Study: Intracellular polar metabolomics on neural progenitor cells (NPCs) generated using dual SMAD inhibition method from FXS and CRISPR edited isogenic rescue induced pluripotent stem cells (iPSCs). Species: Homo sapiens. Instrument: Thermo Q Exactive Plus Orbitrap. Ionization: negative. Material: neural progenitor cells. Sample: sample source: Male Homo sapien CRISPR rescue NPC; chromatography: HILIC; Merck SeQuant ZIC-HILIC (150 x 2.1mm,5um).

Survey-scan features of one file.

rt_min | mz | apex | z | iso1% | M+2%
2.05 | 763.562 | 3.1e5 | - | - | -
2.05 | 134.894 | 1.9e5 | - | - | -
2.05 | 417.156 | 1.5e5 | - | - | -
2.05 | 506.326 | 1.4e5 | - | - | -
2.05 | 161.060 | 1.3e5 | - | - | -
2.05 | 152.001 | 1.0e5 | - | - | -
2.06 | 526.294 | 4.5e5 | 1 | 31 | -
2.08 | 253.145 | 6.5e5 | 1 | 13 | -
2.08 | 504.311 | 1.7e5 | 1 | 32 | -
2.08 | 169.122 | 6.8e4 | - | - | -
2.08 | 236.078 | 8.4e4 | - | - | -
2.08 | 273.135 | 8.4e4 | - | - | -
2.08 | 599.321 | 6.9e4 | 1 | 35 | -
2.10 | 616.472 | 2.3e5 | 1 | 33 | -
2.10 | 199.133 | 1.0e5 | - | - | -
2.10 | 154.086 | 8.7e4 | - | - | -
2.10 | 365.139 | 4.6e5 | 1 | 24 | -
2.10 | 480.311 | 1.3e5 | 1 | 27 | -
2.12 | 76.003 | 5.7e5 | - | - | -
2.12 | 138.066 | 5.2e5 | - | - | -
2.12 | 94.003 | 4.3e5 | - | - | -
2.12 | 165.040 | 4.3e5 | - | - | -
2.12 | 132.019 | 2.7e5 | - | - | -
2.12 | 107.037 | 2.5e5 | - | - | -
2.12 | 98.035 | 2.5e5 | - | - | -
2.12 | 155.107 | 2.1e5 | - | - | -
2.12 | 115.050 | 2.0e5 | - | - | -
2.12 | 893.498 | 1.5e5 | - | - | -
2.12 | 79.029 | 1.5e5 | - | - | -
2.12 | 476.278 | 1.2e5 | 1 | 28 | -
2.12 | 182.046 | 1.2e5 | - | - | -
2.12 | 127.039 | 1.1e5 | - | - | -
2.12 | 144.066 | 8.9e4 | - | - | -
2.12 | 149.071 | 7.8e4 | - | - | -
2.12 | 125.071 | 7.4e4 | - | - | -
2.12 | 238.073 | 7.2e4 | - | - | -
2.12 | 179.034 | 7.0e4 | - | - | -
2.12 | 234.099 | 6.8e4 | - | - | -
2.12 | 127.075 | 6.7e4 | - | - | -
2.15 | 582.342 | 2.2e5 | 1 | 30 | -
2.15 | 717.393 | 2.2e5 | - | - | -
2.15 | 213.149 | 1.2e5 | - | - | -
2.15 | 435.252 | 1.1e5 | - | - | -
2.15 | 193.086 | 9.6e4 | - | - | -
2.15 | 126.027 | 9.2e4 | - | - | -
2.15 | 171.077 | 9.0e4 | - | - | -
2.15 | 123.901 | 7.9e4 | - | - | -
2.15 | 677.397 | 1.0e5 | 1 | 35 | -
2.17 | 177.091 | 4.1e5 | - | - | -
2.17 | 450.263 | 4.1e5 | 1 | 25 | -
2.17 | 761.419 | 2.8e5 | 1 | 38 | -
2.17 | 805.445 | 2.7e5 | 1 | 34 | -
2.17 | 673.366 | 2.5e5 | - | - | -
2.17 | 849.471 | 1.9e5 | 1 | 50 | -
2.17 | 223.110 | 1.5e5 | - | - | -
2.17 | 764.564 | 1.4e5 | - | - | -
2.17 | 119.049 | 9.1e4 | - | - | -
2.17 | 92.974 | 7.4e4 | - | - | -
2.19 | 556.326 | 3.6e5 | 1 | 28 | -
2.19 | 409.236 | 1.5e5 | 1 | 22 | -
2.19 | 629.340 | 1.2e5 | - | - | -
2.19 | 155.070 | 1.1e5 | - | - | -
2.19 | 768.555 | 6.8e4 | - | - | -
2.20 | 674.369 | 9.1e4 | 1 | 27 | -
2.22 | 141.091 | 9.4e4 | - | - | -
2.22 | 96.968 | 7.4e4 | - | - | -
2.24 | 108.019 | 6.5e5 | - | - | -
2.24 | 149.046 | 5.6e5 | - | - | -
2.24 | 76.003 | 4.1e5 | - | - | -
2.24 | 94.003 | 3.7e5 | - | - | -
2.24 | 108.038 | 3.6e5 | - | - | -
2.24 | 96.055 | 3.5e5 | - | - | -
2.24 | 97.039 | 3.1e5 | - | - | -
2.24 | 134.071 | 3.1e5 | - | - | -
2.24 | 138.030 | 2.8e5 | - | - | -
2.24 | 199.115 | 2.8e5 | - | - | -
2.24 | 120.019 | 2.8e5 | - | - | -
2.24 | 166.061 | 2.4e5 | - | - | -
2.24 | 97.003 | 2.0e5 | - | - | -
2.24 | 104.024 | 1.8e5 | - | - | -
2.24 | 115.014 | 1.7e5 | - | - | -
2.24 | 169.051 | 1.6e5 | - | - | -
2.24 | 176.046 | 1.6e5 | - | - | -
2.24 | 79.029 | 1.4e5 | - | - | -
2.24 | 153.030 | 1.4e5 | - | - | -
2.24 | 158.054 | 1.3e5 | - | - | -
2.24 | 100.003 | 1.3e5 | - | - | -
2.24 | 100.998 | 1.3e5 | - | - | -
2.24 | 229.084 | 1.3e5 | - | - | -
2.24 | 172.070 | 1.3e5 | - | - | -
2.24 | 189.041 | 1.3e5 | - | - | -
2.24 | 203.057 | 1.2e5 | - | - | -
2.24 | 177.041 | 1.2e5 | - | - | -
2.24 | 213.077 | 1.2e5 | - | - | -
2.24 | 218.068 | 1.2e5 | - | - | -
2.24 | 187.073 | 1.1e5 | - | - | -
2.24 | 141.066 | 1.1e5 | - | - | -
2.24 | 106.036 | 1.0e5 | - | - | -
2.24 | 482.255 | 1.0e5 | 1 | 44 | -
2.24 | 108.032 | 1.0e5 | - | - | -
